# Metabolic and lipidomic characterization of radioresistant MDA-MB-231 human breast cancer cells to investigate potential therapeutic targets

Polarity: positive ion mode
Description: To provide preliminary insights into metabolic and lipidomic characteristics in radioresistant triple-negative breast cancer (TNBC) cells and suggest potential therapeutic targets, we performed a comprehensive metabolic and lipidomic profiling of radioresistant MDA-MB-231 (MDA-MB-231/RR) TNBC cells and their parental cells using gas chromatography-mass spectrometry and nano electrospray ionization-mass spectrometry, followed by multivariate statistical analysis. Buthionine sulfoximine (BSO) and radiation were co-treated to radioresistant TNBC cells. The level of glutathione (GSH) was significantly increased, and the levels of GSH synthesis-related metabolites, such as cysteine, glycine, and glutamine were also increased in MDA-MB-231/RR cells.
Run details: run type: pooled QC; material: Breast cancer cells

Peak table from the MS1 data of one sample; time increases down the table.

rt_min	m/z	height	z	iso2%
0.92	762.7	3.0e4	1	-
0.92	627.2	2.6e4	-	-
0.92	600.6	1.8e4	-	-
0.92	894.7	1.7e4	-	-
0.92	1035.2	2.1e4	-	-
0.92	718.6	2.0e4	-	-
0.93	609.3	3.5e4	-	-
0.93	817.9	3.0e4	-	-
0.93	1013.8	2.9e4	-	-
0.93	809.4	1.9e4	-	-
0.93	834.8	2.3e4	-	-
0.93	687.1	1.9e4	-	-
0.93	766.3	1.9e4	-	-
0.93	1044.1	1.9e4	-	-
0.93	533.2	1.8e4	-	-
0.93	614.9	1.8e4	-	-
0.93	763.7	1.8e4	1	-
0.93	823.0	2.5e4	-	-
0.93	798.4	2.2e4	-	-
0.93	798.2	2.0e4	-	-
0.93	1042.8	1.8e4	-	-
0.93	591.1	1.8e4	-	-
0.93	897.1	1.7e4	-	-
0.93	1044.8	1.7e4	-	-
0.93	576.5	2.8e4	-	-
0.93	1036.5	2.6e4	-	-
0.93	822.6	2.6e4	-	-
0.93	703.5	2.3e4	-	-
0.93	642.2	2.3e4	-	-
0.93	1032.8	2.0e4	1	-
0.93	579.8	1.7e4	-	-
0.94	1009.1	3.5e4	-	-
0.94	782.5	3.1e4	-	-
0.94	768.5	2.5e4	-	-
0.94	639.8	2.0e4	-	-
0.94	522.4	2.0e4	-	-
0.94	826.3	2.0e4	-	-
0.94	776.2	1.9e4	-	-
0.94	623.3	1.7e4	-	-
0.94	810.7	2.9e4	-	-
0.94	564.2	2.7e4	-	-
0.94	593.6	2.2e4	-	-
0.94	485.0	1.9e4	-	-
0.94	772.7	1.8e4	-	-
0.94	671.6	1.7e4	-	-
0.94	734.5	3.3e4	-	-
0.94	704.4	2.8e4	-	-
0.94	733.7	2.8e4	-	-
0.94	985.4	2.7e4	-	-
0.94	508.8	2.6e4	-	-
0.94	790.5	2.4e4	-	-
0.94	590.7	2.1e4	-	-
0.94	772.9	2.0e4	-	-
0.94	631.1	1.9e4	-	-
0.94	578.8	3.6e4	-	-
0.94	814.9	3.6e4	-	-
0.94	816.2	3.0e4	-	-
0.94	735.4	2.6e4	1	-
0.94	719.8	2.2e4	-	-
0.94	820.9	2.9e4	-	-
0.94	609.9	2.7e4	-	-
0.94	734.7	2.6e4	-	-
0.94	607.7	2.2e4	-	-
0.94	1008.7	2.2e4	-	-
0.94	808.3	2.1e4	1	-
0.94	638.6	1.8e4	-	-
0.95	791.4	1.8e4	-	-
0.95	895.1	2.5e4	-	-
0.95	627.5	1.7e4	-	-
0.95	816.6	3.0e4	-	-
0.95	818.1	3.0e4	-	-
0.95	611.9	2.5e4	-	-
0.95	689.1	2.2e4	-	-
0.95	812.6	2.1e4	-	-
0.95	907.7	1.8e4	-	-
0.95	640.6	1.8e4	-	-
0.95	537.3	1.8e4	-	-
0.95	810.6	2.2e4	-	-
0.95	735.6	2.0e4	-	-
0.95	806.7	1.8e4	-	-
0.95	815.2	2.8e4	-	-
0.95	623.6	2.0e4	-	-
0.95	1027.2	1.8e4	-	-
0.95	704.0	1.8e4	-	-
0.96	816.8	3.2e4	-	-
0.96	626.6	2.9e4	-	-
0.96	792.4	2.1e4	1	-
0.96	774.8	1.9e4	-	-
0.96	1070.6	1.9e4	-	-
0.96	921.6	1.8e4	-	-
0.96	1037.0	2.7e4	-	-
0.96	896.0	2.6e4	-	-
0.96	796.5	2.2e4	-	-
0.96	1072.5	1.8e4	-	-
0.96	591.9	1.8e4	-	-
0.96	686.3	1.8e4	-	-
0.96	533.3	1.8e4	-	-
0.96	608.5	3.1e4	-	-
0.96	758.1	2.9e4	-	-
0.96	733.1	2.9e4	-	-
